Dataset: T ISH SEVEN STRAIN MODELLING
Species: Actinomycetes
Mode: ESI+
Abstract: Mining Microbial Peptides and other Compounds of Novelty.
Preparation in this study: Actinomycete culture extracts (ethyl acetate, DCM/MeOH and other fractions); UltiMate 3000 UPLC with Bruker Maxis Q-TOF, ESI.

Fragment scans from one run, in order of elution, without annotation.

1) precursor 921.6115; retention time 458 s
10-100%: 921.612
0-10%: 309.280 310.281 311.290 632.454 900.656 247.132 336.293 833.534 292.273 410.951 177.103 176.064 242.142 180.180 133.091 312.298 139.072 134.088 243.191 186.079 230.102 905.620 281.242

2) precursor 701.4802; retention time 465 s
10-100%: 701.482
0-10%: 309.280 310.285 311.284 283.263 699.476 187.075

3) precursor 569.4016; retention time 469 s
10-100%: 569.403
0-10%: 287.142 567.385 403.152 284.295 283.256 130.080 96.090

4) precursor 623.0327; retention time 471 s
10-100%: 623.032 540.005 477.991 558.017 475.992 393.971 455.986 415.974 413.976 541.007
0-10%: 351.960 331.953 291.939 287.948 289.941 353.958 457.981 559.023 290.929 478.993 125.991 373.966 333.948 395.969 311.949 391.974 602.025

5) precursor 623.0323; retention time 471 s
10-100%: 540.008 623.033 477.991 558.017 455.987 475.992 393.972 415.972 351.961 541.009 413.977
0-10%: 331.956 289.942 457.985 247.931 373.964 311.949 287.948 395.966 353.956 329.961 478.991 269.938 333.954 290.928 125.990 354.935 391.974

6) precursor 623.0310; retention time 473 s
10-100%: 540.007 623.031 477.988 558.016 475.995 393.972 455.988 413.975 415.972 541.010 331.953
0-10%: 351.959 289.942 457.987 291.940 353.956 395.968 333.950 267.943 352.948 309.952 373.967 287.948 247.934 329.957 349.962 478.986 125.990

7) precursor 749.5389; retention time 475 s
10-100%: 749.533 747.496 309.281
0-10%: 187.093 746.501 393.292 323.266 283.273 389.185 617.206 200.143 244.848 302.003 381.282 231.120 714.455 145.098 252.124 480.290 483.820 298.271 345.089 243.104 525.270 177.150 388.035 554.342 572.183

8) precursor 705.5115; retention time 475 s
10-100%: 705.512 703.485
0-10%: 702.478 703.398 702.384 106.039 107.061 260.135 216.068 568.357 186.131 292.169 321.126 105.069 385.111 139.152 158.066 223.057 97.100 202.060 315.184 365.984 406.362 305.203 362.042 632.365 374.981 470.796

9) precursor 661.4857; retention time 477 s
10-100%: 661.486 659.439
0-10%: 658.458 99.044 309.288

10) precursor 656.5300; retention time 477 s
10-100%: 283.265 133.086 177.116 117.091 284.266 97.101 121.100 310.278 221.143 310.299 111.120
0-10%: 309.278 313.306 523.258 258.825 397.140 295.164 223.097 222.139 407.198 279.121 459.264 200.164 275.882 283.305 194.999 240.167 134.084

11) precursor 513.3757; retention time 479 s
10-100%: 513.375
0-10%: 142.095 511.413 203.128 137.135 105.071 231.206 266.176 388.005 163.108 200.020 244.089 217.101 322.244 223.110 145.108 189.090 295.199 311.291 454.374 180.003 159.106 511.228 117.062 197.155 284.266 321.839 461.261

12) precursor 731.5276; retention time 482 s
10-100%: 731.530
0-10%: 729.482 728.504 283.271 212.027 233.125 284.957 437.170 535.259 170.076 337.095 379.191 404.325 110.102 298.290 216.997 457.372 572.275 594.251 611.413 717.498 587.549 179.123 497.298 209.087 309.279 525.294 187.135

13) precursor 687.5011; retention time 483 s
10-100%: 687.501 685.449
0-10%: 312.304 134.089 684.474 133.091 177.108 261.169 98.098 97.099 169.088 685.371 537.341 684.255 172.123 184.889 315.038 158.957 285.086 149.132 175.037 391.284 216.148 308.144 419.198 206.036 299.059 222.181

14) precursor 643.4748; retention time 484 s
10-100%: 643.474 641.424
0-10%: 640.429 307.273 392.301 118.090 309.191 213.149 134.089 257.140

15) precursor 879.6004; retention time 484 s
10-100%: 879.600
0-10%: 311.296 312.301 353.306 310.282 309.278 876.646 397.321 877.480 449.081 171.139 176.061 507.280 135.118 185.116 236.084 133.084 537.424 299.184 148.113 584.401 293.209 238.896 313.299 305.984 649.466 187.076 288.147

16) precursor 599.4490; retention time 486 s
10-100%: 599.448 597.397
0-10%: 133.101

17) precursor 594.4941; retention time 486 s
10-100%: 309.283 133.085 310.285 327.202 177.111 311.296 109.103 577.462 107.074 327.343 283.275 95.082 167.040 509.404 273.286 311.122 383.351 221.204 153.046 239.041 427.293 227.200 400.825 221.093 388.324 467.226 197.074 247.059

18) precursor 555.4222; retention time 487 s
10-100%: 555.422 553.370

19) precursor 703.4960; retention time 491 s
10-100%: 703.494
0-10%: 311.296 312.302 184.073 379.317 701.479 143.091 115.058 404.167 633.154 313.314 337.305 199.089 105.037 287.127 310.305 507.383 269.135 215.130 429.337 321.235 700.457 227.137 208.145 335.251 603.492 126.089 419.216

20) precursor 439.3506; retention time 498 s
10-100%: 439.347 175.147
0-10%: 287.229 233.192 135.121 173.133 121.100 123.117 437.226 283.204 255.202 191.141 205.165 149.130 98.983 207.183 421.344 418.323 149.095 138.102 175.075 301.218 191.182 269.186 177.166 211.149 241.160 174.079

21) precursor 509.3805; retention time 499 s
10-100%: 509.380
0-10%: 202.042 176.069 155.072 507.394 105.069 213.053 311.303 319.174 183.069 336.938 243.033 299.959 125.069 128.064 356.216 463.808 507.340 395.815

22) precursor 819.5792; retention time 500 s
10-100%: 819.583
0-10%: 283.265 185.121 312.302 309.276 311.295 815.557 230.137 124.123 164.074 253.183 267.186 255.166 461.152 515.225 95.084 656.454 276.228 369.222 240.883 732.444 109.101 260.183 361.119 408.145 597.446 460.313 296.060

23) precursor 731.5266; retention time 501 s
10-100%: 731.528
0-10%: 311.292 309.278 185.117 729.521 599.424 475.338 247.259 133.087 319.153 161.129 493.406 277.133 230.194 611.415 185.156 283.277 135.080 165.123 700.431 133.062 107.089 336.168 159.143 178.115 209.111 441.360 445.373

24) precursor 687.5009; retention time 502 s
10-100%: 687.501
0-10%: 311.297 312.299 684.481 124.090 133.087 117.067 260.854 685.509 185.112 279.122 161.121 167.049 381.000 669.530 288.075 314.302 360.325 309.280 613.455 209.127 230.140 350.283 379.095 187.903 283.264 365.192 147.113

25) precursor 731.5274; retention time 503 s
10-100%: 731.526
0-10%: 311.294 309.278 312.293 185.119 313.290 339.196 393.299 729.481 413.258 396.287 184.069 569.394 540.463 243.144 321.309 363.037 394.302 221.126 333.166 358.331 389.246 265.263 409.130 568.396 207.175 341.281 383.077

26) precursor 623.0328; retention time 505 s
10-100%: 623.032 540.006 477.991 558.016 475.993 455.989 415.973 393.971 331.953 413.977 351.959
0-10%: 541.010 311.298 457.983 478.991 289.944 291.938 353.954 333.952 325.309 309.952 269.935 290.930 373.965 371.971 311.947 416.970 287.946

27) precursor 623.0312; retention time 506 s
10-100%: 540.008 623.032 477.990 558.018 455.989 475.996 393.970 413.977 415.973 351.960 331.954 541.009
0-10%: 289.944 311.294 457.983 287.949 325.311 333.951 395.961 290.932 247.934 204.975 414.965 248.985 291.940 311.948 478.994 269.940

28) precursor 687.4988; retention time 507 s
10-100%: 687.502 311.293
0-10%: 685.485 312.297 684.484 283.262 105.064 385.157 133.088 309.279 225.064 173.134 99.047 313.051 375.004 313.306 134.096 142.936 281.089 512.368 524.364 420.251 512.288 215.054 313.277 543.391 133.064 225.019

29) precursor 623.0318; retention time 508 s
10-100%: 540.005 623.030 477.990 558.016 475.994 393.971 413.976 455.988 415.973 331.954 541.012 351.960
0-10%: 289.946 311.293 457.986 478.988 311.947 373.963 333.950 395.969 391.975 291.940 287.945 329.955 352.945 621.433 353.955 559.020

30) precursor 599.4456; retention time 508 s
10-100%: 599.444
0-10%: 597.438 478.273 146.116 231.108 597.598 256.278 282.278 124.086 184.003 283.983 284.172 178.125 323.126 195.056 209.128 249.263 379.179 571.437 325.151 191.900 315.171 558.966 125.055 360.220 263.233 279.173 561.534

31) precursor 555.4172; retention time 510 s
10-100%: 555.415
0-10%: 553.408 185.112 285.183 553.360 207.108 256.259 271.146 162.074 289.125 497.340 230.041 100.916 275.134 211.038 357.181 209.106 299.203 485.418 343.310 246.098 173.091 282.288 362.200 126.067 281.284 551.428 314.146

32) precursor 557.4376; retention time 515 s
10-100%: 557.436 555.423
0-10%: 481.388 271.152 423.347 162.910 134.029 498.426 175.080 173.075 391.157 461.160 140.066 155.071 133.066 315.207 283.262 284.809 263.137 370.208 429.383 161.133 174.131 282.281 279.087 437.271 165.131 424.354

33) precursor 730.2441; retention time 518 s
10-100%: 339.326 340.330 355.069 223.065 299.064 359.030 341.329 361.029 429.085 311.300
0-10%: 356.069 239.096 229.145 285.006 225.048 357.066 168.055 727.496 371.099 167.061 184.074 445.113 360.033 372.099 728.499 298.088 227.037 133.086

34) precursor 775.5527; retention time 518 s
10-100%: 775.552
0-10%: 340.325 339.324 309.277 213.147 773.535 341.329 381.330

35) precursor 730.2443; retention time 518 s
10-100%: 339.325 340.329
0-10%: 341.332 311.295 299.062 133.087 355.068 177.112 309.275

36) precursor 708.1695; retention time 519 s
10-100%: 339.324 705.602 706.601 708.170 340.328
0-10%: 358.059 356.069 359.032 341.332 361.022 287.004 223.061 299.060 133.084 225.048 705.516 357.065 301.060 355.069 224.064

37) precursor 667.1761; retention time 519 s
10-100%: 339.325 340.327 359.031
0-10%: 360.029 622.027 341.334 285.008 225.041 133.088 167.053 283.265 169.051 429.081 303.021 361.030 123.119 357.086 149.129 337.307 665.552 189.166 324.988 342.998 199.093

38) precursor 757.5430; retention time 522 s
10-100%: 757.543
0-10%: 755.530 366.346 184.071 365.337 623.432 135.117 283.258 309.273 155.104 133.103 259.176 661.535 259.140 134.088 221.094 527.417 311.192 385.282 633.391 753.546 136.058 171.112 323.256 457.161 161.093 385.203 151.069

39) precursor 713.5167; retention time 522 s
10-100%: 713.516
0-10%: 366.343 365.341 367.348 375.200 710.494 711.495

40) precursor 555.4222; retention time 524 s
10-100%: 555.422
0-10%: 553.404 157.017 123.116 217.092 136.092 245.127 133.104 419.064 133.061 298.924 187.117 300.287 175.014 519.328 124.089 126.099 177.113 243.115 238.100 248.995 293.140 161.138 295.151 223.066 299.151 135.117 175.145

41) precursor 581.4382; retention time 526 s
10-100%: 581.439
0-10%: 165.141 283.268 135.110 158.999 202.156 124.087 145.106 160.099 157.095 561.390 139.071 579.460 579.424 357.303 148.123 257.245 223.099 154.136 346.160 365.192 366.111 579.280 235.148 239.185 205.155 120.004 336.886

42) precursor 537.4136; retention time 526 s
10-100%: 537.414 282.280
0-10%: 283.288 299.306 284.296 310.282 168.092 311.283 535.404 281.309 356.188 363.785 336.803 199.102 417.046 197.086 268.814 463.384 180.069 224.056 243.216 313.957 359.166 381.808 421.365 159.112 302.827 479.248

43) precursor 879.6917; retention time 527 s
10-100%: 879.690
0-10%: 283.261 309.279 311.304 310.281 312.297 877.619 173.136 223.075 284.814 323.242 324.257 299.063 291.267 215.146 569.301 221.195 337.998 254.136 577.534 234.180 301.144 321.242 171.134 361.027 353.341 268.046 506.947

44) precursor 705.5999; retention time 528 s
10-100%: 705.600
0-10%: 703.495 309.277 312.300 538.336 702.521 236.141 147.114 324.272 143.094 302.238 331.192 116.056 311.296 163.069 306.936 702.481 107.086 157.109 310.293 225.084 353.154 463.343 255.090 323.267 176.088 406.780 541.249

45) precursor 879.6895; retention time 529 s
10-100%: 879.693
0-10%: 309.277 311.292 312.298 877.633 310.283 323.257 283.262 876.581 547.401 184.885 284.823 341.108 660.581 313.297 427.287 877.521 241.189 576.604 247.207 281.254 456.215 201.129 233.136 578.531 205.165 301.071 418.013

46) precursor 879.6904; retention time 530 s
10-100%: 879.689
0-10%: 877.630 311.288 309.272 283.264 312.297 263.113 310.284 876.749 366.135 263.175 821.529 120.086 233.192 219.113 321.248 225.103 135.115 185.091 600.291 597.456 163.034 210.149 327.283 577.516 199.135 259.195 337.297

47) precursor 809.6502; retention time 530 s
10-100%: 809.646
0-10%: 284.265 283.263 353.341 807.571 807.537 258.965 133.086 247.058 279.230 215.986 403.323 195.100 275.108 223.090 168.056 271.122 275.032 140.960 263.137 165.087 301.058 545.499 383.748 321.245 369.163 229.216 177.113

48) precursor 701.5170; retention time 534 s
10-100%: 701.516 311.292 699.508
0-10%: 312.296 201.069 353.347 355.350 339.324 205.094 467.368 290.158 226.044 309.279 535.399 167.069 390.213 187.074 504.009 356.347 323.267 699.599 698.494 282.280 441.854 283.254 157.098 167.053 307.181

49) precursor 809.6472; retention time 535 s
10-100%: 809.648
0-10%: 283.262 309.278 284.267 311.293 312.297 183.144 313.300 807.676 807.514 807.589 120.081

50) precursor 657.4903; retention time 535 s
10-100%: 657.488 655.473
0-10%: 261.171 402.216 121.101 121.071 282.275 283.270 143.109 180.062 430.329 621.528 124.085 329.259 225.112 311.291 299.147 230.144 313.275 245.133 411.361 250.127 255.257 431.387 603.541 189.107 198.911 308.128

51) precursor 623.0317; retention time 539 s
10-100%: 540.005 623.031 558.020 477.989 475.993 455.989 393.970 413.976 415.971 331.953 541.013
0-10%: 351.957 289.943 373.965 457.982 478.987 287.949 353.956 269.938 291.939 290.927 349.968 274.932 333.950 309.953 354.941 329.958 559.013
